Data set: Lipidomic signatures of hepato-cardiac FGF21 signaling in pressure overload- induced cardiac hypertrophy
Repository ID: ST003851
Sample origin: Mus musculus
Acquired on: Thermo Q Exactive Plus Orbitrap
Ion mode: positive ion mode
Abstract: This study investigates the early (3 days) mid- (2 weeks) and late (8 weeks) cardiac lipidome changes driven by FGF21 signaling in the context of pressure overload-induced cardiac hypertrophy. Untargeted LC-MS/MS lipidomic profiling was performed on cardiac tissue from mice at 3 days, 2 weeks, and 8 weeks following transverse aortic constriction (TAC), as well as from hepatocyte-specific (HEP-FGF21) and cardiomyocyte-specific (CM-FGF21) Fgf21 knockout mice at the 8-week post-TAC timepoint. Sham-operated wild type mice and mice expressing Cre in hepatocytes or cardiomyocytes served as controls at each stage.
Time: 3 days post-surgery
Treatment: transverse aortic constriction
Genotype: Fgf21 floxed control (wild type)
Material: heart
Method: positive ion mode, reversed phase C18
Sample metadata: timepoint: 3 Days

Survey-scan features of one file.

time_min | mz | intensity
9.38 | 870.5963 | 8.7e4
9.38 | 472.3395 | 8.7e4
9.38 | 728.6039 | 8.0e4
9.38 | 798.5401 | 7.6e4
9.38 | 376.2320 | 6.9e4
9.39 | 733.6217 | 1.2e6
9.39 | 628.7819 | 2.3e5
9.39 | 778.5715 | 7.9e4
9.39 | 614.4835 | 7.0e4
9.39 | 790.5381 | 7.0e4
9.39 | 418.2790 | 6.9e4
9.41 | 358.2579 | 6.7e4
9.42 | 846.6595 | 2.1e5
9.42 | 796.6205 | 1.2e5
9.42 | 942.6680 | 1.2e5
9.42 | 227.1748 | 6.8e4
9.43 | 608.5242 | 1.5e5
9.43 | 702.5801 | 6.9e4
9.45 | 840.5865 | 2.2e5
9.45 | 857.6889 | 1.1e5
9.45 | 741.5243 | 9.4e4
9.45 | 1220.3575 | 8.9e4
9.46 | 794.6031 | 1.4e6
9.46 | 471.8382 | 1.0e5
9.46 | 160.1328 | 7.3e4
9.46 | 1198.3668 | 7.0e4
9.48 | 432.2795 | 9.3e4
9.49 | 780.5550 | 5.7e5
9.49 | 808.6192 | 2.3e5
9.49 | 815.0594 | 1.7e5
9.49 | 783.5773 | 1.2e5
9.49 | 805.5701 | 1.2e5
9.49 | 651.5050 | 7.6e4
9.50 | 196.7738 | 3.7e5
9.50 | 1207.8561 | 2.1e5
9.50 | 856.6830 | 1.8e5
9.50 | 196.7712 | 1.6e5
9.50 | 1190.3845 | 1.5e5
9.50 | 740.5206 | 1.2e5
9.50 | 412.7765 | 9.7e4
